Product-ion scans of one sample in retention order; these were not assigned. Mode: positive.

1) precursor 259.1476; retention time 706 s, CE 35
212.976:999 235.992:817 105.111:346 104.108:288 220.152:169 217.159:117 125.000:105 209.967:63 185.077:62 189.165:51 241.159:50 203.107:48 246.013:47 78.890:47 86.054:44 63.083:43 162.913:42 151.971:40 209.196:39

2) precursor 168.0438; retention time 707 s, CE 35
145.028:999 102.022:763 120.033:547 163.020:489 145.010:466 122.012:273 163.038:270 140.004:199 121.994:127 168.044:104 140.023:102 143.049:81 125.038:73 153.139:68 127.018:51 84.012:45 95.061:41 126.078:41 118.035:40 104.002:35 66.979:31 55.050:29 57.963:29 59.000:28

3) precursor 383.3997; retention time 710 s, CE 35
266.958:999 282.936:594 193.134:583 267.959:430 226.933:282 374.969:277 264.925:273 110.843:268 69.088:252 77.109:247

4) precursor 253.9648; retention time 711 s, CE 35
230.949:999 212.939:973 248.947:242 253.965:185 200.050:33 162.848:28 161.917:27 238.846:24

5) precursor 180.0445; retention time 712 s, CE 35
56.966:999 134.013:847 116.002:750 97.992:330 152.023:218 153.010:160 174.992:148 157.029:113 139.018:98 176.026:83 134.999:77 158.015:54 174.984:32 113.893:27 72.935:26 100.909:26 172.078:26 74.938:24 78.880:24 55.011:23

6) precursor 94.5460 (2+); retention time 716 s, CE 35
71.030:999 80.035:262 72.029:220 82.538:202 71.530:202 81.034:61 80.535:59 83.038:46 83.536:39 91.543:35 62.024:28 100.025:27 118.035:26 67.055:22

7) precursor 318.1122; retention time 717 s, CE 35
313.107:999 290.091:693 295.096:653 248.044:504 254.033:243 318.112:180 270.064:177 288.075:158 272.044:131 272.081:101 230.034:95 219.018:91 268.049:83 294.924:67 295.065:52 201.007:47 292.924:46 293.079:41 195.074:41 143.955:38 274.115:37 104.064:36 52.011:36 273.315:35 307.339:34 135.910:32

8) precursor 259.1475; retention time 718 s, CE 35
212.977:999 235.992:882 216.837:498 212.961:199 209.968:126 217.160:113 194.950:100 84.045:85 194.966:79 56.972:64 78.915:63 95.078:62 69.046:61 140.072:60 162.096:58 171.957:56

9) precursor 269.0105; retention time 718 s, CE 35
176.026:999 158.015:798 153.010:763 128.954:668 134.999:616 181.031:501 199.042:453 213.985:309 226.925:306 90.081:266 130.067:231 139.824:230 247.183:225 64.015:224 94.071:192 99.906:192 105.058:188

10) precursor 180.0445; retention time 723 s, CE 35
56.966:999 134.013:946 116.002:792 97.992:397 152.023:277 174.992:233 134.999:184 153.010:178 176.026:131 156.981:125 157.029:119 174.985:81 139.018:48 75.963:45 69.922:45 112.056:40 87.946:36

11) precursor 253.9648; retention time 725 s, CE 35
230.949:999 212.938:874 248.947:244 253.965:192 249.042:56 231.031:36 128.826:27 104.107:24 84.973:21

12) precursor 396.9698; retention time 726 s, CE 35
214.267:999 280.902:616 326.887:429 192.989:201 298.912:183 211.000:179 262.894:167 352.751:151 60.906:148 119.156:141 383.430:135

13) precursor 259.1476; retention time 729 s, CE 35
212.976:999 235.992:937 212.961:240 217.159:135 209.968:123 97.029:84 175.112:72 148.944:62 250.835:61 162.208:56 232.876:54 60.970:54 184.786:54 115.983:53 148.073:53

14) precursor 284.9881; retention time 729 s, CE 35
128.954:999 173.993:859 150.976:836 123.987:737 63.994:668 150.970:666 160.047:639 104.023:623 162.908:578 165.824:570 76.070:546

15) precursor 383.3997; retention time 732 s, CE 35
266.958:999 282.935:869 193.134:478 289.974:410 248.948:398 284.931:380 226.947:367 313.905:346 345.287:342 58.894:335 305.951:334 96.055:318

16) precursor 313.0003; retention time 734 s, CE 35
214.143:999 91.055:639 304.917:362 286.907:356 289.940:232 149.024:225 176.026:189 158.015:120 271.929:95 181.031:94 79.081:85 206.184:81 193.134:79 56.050:77 307.938:75 221.907:65 279.350:61 79.041:61 71.984:59 79.063:59 160.948:56 62.967:54 51.951:50

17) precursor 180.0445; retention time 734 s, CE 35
56.966:999 134.013:875 116.002:696 97.992:341 100.025:237 157.046:226 152.023:202 175.057:179 153.009:175 118.035:163 174.992:121 157.029:118 90.041:89 139.018:83 156.981:76 134.999:74 176.025:69 108.051:43 82.014:35 94.998:27 100.111:27 164.914:27 89.917:26 113.056:26 61.043:23

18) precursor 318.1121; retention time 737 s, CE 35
313.107:999 290.091:706 295.096:581 248.044:444 254.032:211 272.080:177 270.064:171 288.076:168 318.112:155 230.033:147 272.044:128 219.017:98 268.049:84 286.059:65 201.007:62 261.980:51 128.056:45 94.958:43 295.065:42 292.923:41 200.958:40 118.890:36 264.803:36 67.915:35 74.915:35 160.801:35 92.953:34

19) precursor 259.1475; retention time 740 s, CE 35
212.977:999 235.992:906 220.747:373 217.159:251 151.006:249 235.980:204 57.071:199 212.965:170 231.174:170 210.964:150 93.985:147 173.132:137

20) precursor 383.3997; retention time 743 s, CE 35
218.037:999 375.956:868 218.050:842 377.989:778 252.073:710 359.979:589 313.176:513 341.969:481 334.039:423 266.957:421 378.991:401 286.837:394 223.912:381 243.860:367 163.929:353

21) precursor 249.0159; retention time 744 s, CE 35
244.011:999 226.000:629 96.958:112 249.016:107 200.021:94 207.990:40 182.010:40 214.002:35 199.971:32 114.968:32 74.948:27 192.923:24 216.778:23 104.926:22

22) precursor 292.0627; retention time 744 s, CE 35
264.042:999 246.031:842 287.058:451 269.047:334 269.014:304 228.020:121 202.041:52 292.063:47 200.025:46 219.021:27 218.036:24 162.994:22 268.014:20

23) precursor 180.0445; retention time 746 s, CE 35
134.013:999 56.966:971 116.002:724 97.992:349 157.046:298 152.023:270 118.035:233 175.057:215 100.025:209 157.028:180 90.041:98 153.010:94 134.999:83 108.051:61 174.992:53 139.018:52 156.981:48 175.039:45 152.107:44 174.985:41 134.066:37 158.015:37 86.115:36 78.882:29

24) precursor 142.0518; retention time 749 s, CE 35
136.997:999 137.002:427 136.001:341 96.053:255 85.967:234 124.040:232 86.088:212 85.914:202 85.941:196

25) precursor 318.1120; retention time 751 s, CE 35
313.107:999 290.091:742 295.096:619 248.044:495 272.080:247 288.075:236 300.073:231 254.033:191 270.065:178 272.044:159 230.034:136 219.018:114 254.069:102 318.110:95 268.049:88 201.007:88 208.061:61 293.080:56 307.851:48 226.940:46 169.001:45 136.965:42 69.884:40

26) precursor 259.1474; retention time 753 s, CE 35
151.006:999 212.977:984 235.992:834 218.747:802 63.027:590 217.159:364 230.944:251 209.968:224 218.026:166 73.987:166 231.175:165 182.042:160 64.016:150 104.960:148 179.931:148 199.172:143 158.821:140 76.079:131 136.907:128

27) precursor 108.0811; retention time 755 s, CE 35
108.081:999 80.009:16 89.900:15

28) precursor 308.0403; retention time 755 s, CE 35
262.009:999 280.019:521 243.998:147 285.024:144 284.992:140 214.971:90 266.981:74 99.045:67 216.003:56 303.035:46 218.019:44 225.988:42 84.045:37 200.009:35 214.936:33 226.933:30 303.053:25 234.014:25 246.098:21 237.988:20

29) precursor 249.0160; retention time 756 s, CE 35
244.011:999 226.000:599 96.958:141 225.946:120 249.016:120 200.021:78 207.935:76 74.061:64 161.097:61 182.010:56 160.153:52 236.816:46 197.764:44 120.066:44 104.952:43 101.937:41 79.901:40

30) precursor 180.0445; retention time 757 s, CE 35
134.013:999 56.966:893 116.002:735 97.992:397 152.023:219 157.029:123 174.992:108 153.010:82 139.018:81 157.046:77 100.025:70 174.984:64 134.999:59 175.039:52 175.056:46 158.015:45 156.981:36 89.922:31 115.134:30

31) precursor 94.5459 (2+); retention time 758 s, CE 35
71.030:999 72.029:255 80.035:255 82.538:241 71.530:195 81.034:99 83.537:73 80.535:69 83.038:60 91.543:33 100.025:31 62.025:28 67.055:26 62.525:22 77.993:20

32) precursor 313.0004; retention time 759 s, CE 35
91.055:999 304.917:599 286.906:423 149.024:375 158.015:231 289.972:190 267.025:179 176.026:174 193.134:163 198.233:150 290.006:144 301.998:118 290.051:117 56.050:116 55.981:115 55.051:110 108.998:102 120.052:99

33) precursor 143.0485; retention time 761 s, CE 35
137.998:999 120.024:476 119.988:393 114.115:338 60.958:290 60.951:225 100.112:170 120.033:148 139.992:139 118.035:123 101.929:117

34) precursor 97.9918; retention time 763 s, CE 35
56.966:999

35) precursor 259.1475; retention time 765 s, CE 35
212.976:999 235.993:926 217.158:235 230.943:222 212.962:184 146.079:134 156.974:126 197.771:112 220.103:111

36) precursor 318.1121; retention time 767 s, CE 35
313.107:999 290.091:713 295.096:560 248.044:381 254.033:242 318.111:174 272.044:146 270.065:143 230.034:124 271.994:117 272.081:114 288.075:102 219.018:82 220.887:78 236.952:78 220.898:71 268.049:65 201.007:60 128.056:46 206.935:42 149.027:41 286.059:40 294.924:39 128.083:38 77.009:38 295.009:36 307.363:34 272.739:33

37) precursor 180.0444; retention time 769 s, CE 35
134.013:999 56.966:933 116.002:765 97.992:397 152.023:241 153.010:107 157.029:105 174.992:97 134.999:92 139.018:92 156.981:64 176.026:60 175.039:47 174.985:38 158.015:33 171.889:30 154.916:29 160.140:28 67.024:28 50.992:25

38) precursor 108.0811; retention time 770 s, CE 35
108.081:999 87.123:16 90.048:15 63.987:15

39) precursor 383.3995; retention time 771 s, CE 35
266.958:999 193.134:439 225.765:422 282.935:384 290.925:356 127.867:289 127.875:254 226.262:253 248.948:236 178.840:227 123.166:225

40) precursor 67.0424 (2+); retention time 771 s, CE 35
67.042:999 78.809:938 78.884:734 69.434:708 109.993:700 75.452:691 75.474:685 73.083:680 82.307:650 107.812:638 59.583:592

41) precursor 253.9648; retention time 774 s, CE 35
230.949:999 212.939:872 253.964:190 248.947:155 208.013:129 190.002:80 146.997:52 164.023:39 226.958:37 162.007:34 248.994:34 248.960:34 64.047:34 226.945:32 237.172:32 231.950:30 164.911:30 219.905:28 243.921:27 140.948:27

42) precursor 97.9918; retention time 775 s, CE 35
56.966:999

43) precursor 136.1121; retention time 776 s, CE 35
136.112:999 121.089:18

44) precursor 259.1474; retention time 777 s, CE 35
212.976:999 235.993:761 212.963:196 253.995:151 209.968:146 84.045:132 217.159:116 173.132:109 136.011:89 245.110:89 114.993:87

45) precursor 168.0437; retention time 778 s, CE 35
145.028:999 102.022:985 120.033:783 163.038:398 122.012:394 163.020:379 145.010:365 140.034:272 121.994:152 140.023:144 140.004:131 168.043:98 163.045:77 84.012:75 143.049:73 125.038:59 126.078:55 50.911:51 137.934:50 153.139:49 150.055:41

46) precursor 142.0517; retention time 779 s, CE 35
136.997:999 96.053:393 137.002:298 118.968:229

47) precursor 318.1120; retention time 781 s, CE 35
313.107:999 290.091:695 295.096:637 248.044:457 254.033:241 270.065:210 318.112:169 272.080:146 288.075:143 230.033:136 272.044:117 271.992:77 220.083:74 192.088:64 286.059:63 219.017:55 292.924:54 268.049:53 129.926:42 206.934:41 201.007:38 64.030:33 193.042:32 189.803:32

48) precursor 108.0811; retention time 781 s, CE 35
108.081:999 86.170:16 64.037:15 84.441:15 69.476:15 69.393:14 61.588:14 60.269:13 51.725:13 62.166:12

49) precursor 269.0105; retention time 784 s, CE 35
176.026:999 128.954:878 219.259:860 158.015:618 153.010:576 199.041:361 181.031:287 134.999:226 64.050:213 144.928:200 75.108:180 225.858:178 241.154:177 100.886:163 105.028:160 61.984:156

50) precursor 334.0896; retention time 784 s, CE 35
288.058:999 306.068:835 311.074:177 329.084:126 286.042:114 304.053:57 109.102:49 287.901:48 323.330:47 187.028:47 270.047:45 310.899:42 259.945:41 86.118:38 146.991:34

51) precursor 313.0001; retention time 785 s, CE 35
91.055:999 286.907:848 304.917:719 289.964:550 149.024:294 289.941:264 176.025:256 158.015:197 271.931:152 286.923:143 282.935:142 222.911:126 239.140:112 153.009:106 57.918:103 104.995:95 94.115:86

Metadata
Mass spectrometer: Q Exactive
Method: HILIC positive mode DDA
Run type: pooled QC
Sample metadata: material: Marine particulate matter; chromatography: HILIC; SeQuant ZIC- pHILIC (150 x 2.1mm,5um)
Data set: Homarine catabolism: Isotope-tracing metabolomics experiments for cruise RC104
